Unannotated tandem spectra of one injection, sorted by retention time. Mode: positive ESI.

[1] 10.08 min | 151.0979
'151.0976' '1.000'
'111.0793' '0.816'
'110.0715' '0.458'
'124.0870' '0.167'
'109.0764' '0.155'
'67.0297' '0.117'
'134.0712' '0.106'
'68.0501' '0.100'
'83.0608' '0.090'
'69.0453' '0.090'
'84.0561' '0.064'
'110.0834' '0.059'
'68.0330' '0.056'
'63.9001' '0.050'
'82.0656' '0.047'
'95.0608' '0.036'
'97.0764' '0.034'
'93.0451' '0.033'
'122.0714' '0.031'
'107.0606' '0.030'
'123.0919' '0.029'
'59.0611' '0.029'

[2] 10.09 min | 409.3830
'95.0859' '1.000'
'109.1015' '0.707'
'137.1325' '0.521'
'81.0704' '0.511'
'123.1170' '0.458'
'149.1324' '0.393'
'135.1168' '0.351'
'121.1013' '0.331'
'107.0858' '0.261'
'147.1168' '0.246'
'69.0705' '0.214'
'203.1794' '0.206'
'217.1949' '0.171'
'191.1793' '0.170'
'161.1324' '0.168'
'83.0860' '0.162'
'133.1013' '0.145'
'175.1484' '0.140'
'205.1953' '0.130'
'163.1478' '0.129'
'93.0702' '0.122'
'97.1016' '0.112'

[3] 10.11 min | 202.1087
'161.0820' '1.000'
'202.1087' '0.182'
'120.0557' '0.160'
'93.0451' '0.068'
'79.0295' '0.058'
'134.0712' '0.056'
'179.0922' '0.047'
'162.0888' '0.047'
'121.0640' '0.047'
'175.0978' '0.043'
'102.0915' '0.035'
'68.0500' '0.031'

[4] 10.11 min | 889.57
'550.2522' '1.000'
'532.2416' '0.916'
'610.2736' '0.751'
'504.2475' '0.715'
'560.2359' '0.672'
'549.2466' '0.602'
'531.2393' '0.579'
'592.2620' '0.535'
'503.2437' '0.523'
'609.2684' '0.411'
'522.2612' '0.397'
'551.2589' '0.384'
'516.2477' '0.364'
'559.2333' '0.353'
'533.2452' '0.324'
'476.2143' '0.322'
'591.2603' '0.299'
'63.9470' '0.273'
'505.2530' '0.249'
'611.2760' '0.232'
'477.2219' '0.215'
'521.2576' '0.212'

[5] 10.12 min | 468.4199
'468.4203' '1.000'
'135.1168' '0.165'
'109.1014' '0.163'
'95.0858' '0.133'
'189.1638' '0.120'
'81.0704' '0.119'
'147.1171' '0.103'
'243.2110' '0.101'
'159.1171' '0.095'
'451.3954' '0.093'
'161.1325' '0.091'
'119.0856' '0.086'
'69.0704' '0.084'
'121.1015' '0.079'
'123.1171' '0.078'
'70.0657' '0.077'
'133.1013' '0.075'
'173.1326' '0.074'
'246.2227' '0.071'
'149.1324' '0.071'
'450.4106' '0.071'
'187.1482' '0.068'

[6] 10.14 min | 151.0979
'151.0977' '1.000'
'111.0794' '0.820'
'110.0716' '0.472'
'124.0871' '0.159'
'109.0765' '0.141'
'134.0713' '0.111'
'68.0501' '0.106'
'69.0453' '0.104'
'67.0297' '0.099'
'83.0609' '0.079'
'110.0834' '0.060'
'84.0562' '0.054'
'68.0331' '0.047'
'82.0657' '0.043'
'97.0762' '0.039'
'95.0608' '0.034'
'135.0919' '0.031'
'122.0714' '0.031'
'63.9052' '0.030'
'107.0608' '0.029'
'56.0502' '0.027'
'93.0454' '0.026'

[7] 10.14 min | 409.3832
'95.0859' '1.000'
'109.1014' '0.595'
'137.1325' '0.590'
'81.0704' '0.537'
'123.1170' '0.439'
'149.1324' '0.352'
'135.1168' '0.326'
'121.1013' '0.299'
'107.0858' '0.266'
'147.1168' '0.188'
'161.1324' '0.166'
'69.0705' '0.165'
'203.1791' '0.157'
'163.1478' '0.142'
'191.1792' '0.139'
'93.0702' '0.136'
'119.0856' '0.136'
'97.1014' '0.124'
'217.1951' '0.122'
'133.1013' '0.121'
'83.0860' '0.111'
'175.1482' '0.111'

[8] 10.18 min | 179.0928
'137.0821' '1.000'
'56.0138' '0.639'
'97.0400' '0.400'
'95.0607' '0.317'
'136.0869' '0.258'
'179.0927' '0.248'
'110.0714' '0.156'
'138.1025' '0.148'
'162.1026' '0.135'
'97.0763' '0.085'
'161.0822' '0.084'
'137.1060' '0.083'
'68.0500' '0.080'
'112.0870' '0.076'
'120.0556' '0.071'
'96.0561' '0.065'
'121.0758' '0.061'
'111.0918' '0.058'
'122.0716' '0.056'
'155.9740' '0.052'
'109.0761' '0.047'
'134.9561' '0.043'

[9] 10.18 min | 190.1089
'149.0820' '1.000'
'148.0869' '0.831'
'190.1079' '0.677'
'107.0607' '0.556'
'80.0500' '0.371'
'150.0902' '0.369'
'108.0560' '0.255'
'122.0716' '0.246'
'163.0979' '0.234'
'67.0297' '0.218'
'173.0821' '0.201'
'66.0345' '0.158'
'110.0715' '0.157'
'81.0452' '0.124'
'111.0794' '0.123'
'95.0607' '0.111'
'124.0870' '0.105'
'167.0063' '0.102'
'133.1011' '0.077'
'97.0764' '0.073'
'147.0661' '0.061'
'150.1016' '0.057'

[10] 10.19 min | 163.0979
'54.0345' '1.000'
'163.0976' '0.993'
'122.0714' '0.985'
'81.0452' '0.754'
'136.0868' '0.553'
'113.9638' '0.254'
'95.0607' '0.143'
'123.0790' '0.074'
'63.9423' '0.068'
'121.0641' '0.065'
'72.9376' '0.059'
'112.9667' '0.058'
'140.0818' '0.056'
'121.0762' '0.052'
'146.0712' '0.047'
'80.0373' '0.041'
'131.9740' '0.039'
'97.0763' '0.039'
'82.0531' '0.037'

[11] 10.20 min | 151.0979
'151.0976' '1.000'
'111.0794' '0.823'
'110.0716' '0.466'
'124.0870' '0.168'
'109.0764' '0.148'
'134.0712' '0.106'
'68.0501' '0.096'
'67.0297' '0.096'
'69.0453' '0.095'
'83.0608' '0.080'
'84.0561' '0.065'
'82.0656' '0.046'
'68.0331' '0.046'
'95.0608' '0.033'
'123.0918' '0.033'
'97.0764' '0.029'
'135.0917' '0.029'
'122.0715' '0.029'
'93.0451' '0.028'
'56.0502' '0.026'
'81.0452' '0.026'

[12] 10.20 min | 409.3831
'95.0859' '1.000'
'137.1324' '0.624'
'109.1014' '0.576'
'81.0704' '0.573'
'123.1168' '0.345'
'149.1323' '0.293'
'135.1168' '0.292'
'121.1013' '0.255'
'107.0858' '0.209'
'69.0704' '0.192'
'163.1482' '0.172'
'161.1320' '0.154'
'147.1167' '0.146'
'64.0456' '0.141'
'133.1012' '0.122'
'203.1794' '0.121'
'189.1637' '0.104'
'177.1639' '0.102'
'93.0703' '0.101'
'175.1477' '0.100'
'83.0859' '0.099'
'191.1790' '0.093'

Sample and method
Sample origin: Euphorbiaceae
MS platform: Q-Exactive Plus
Preparation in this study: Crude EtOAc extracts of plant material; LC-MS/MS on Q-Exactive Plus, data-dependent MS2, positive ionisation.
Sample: extract: ethyl acetate; setting: New Caledonia; method: Q-Exactive Plus, ddMS2, positive mode; material: plant crude extract
Study: New Caledonian Euphorbiaceae part2
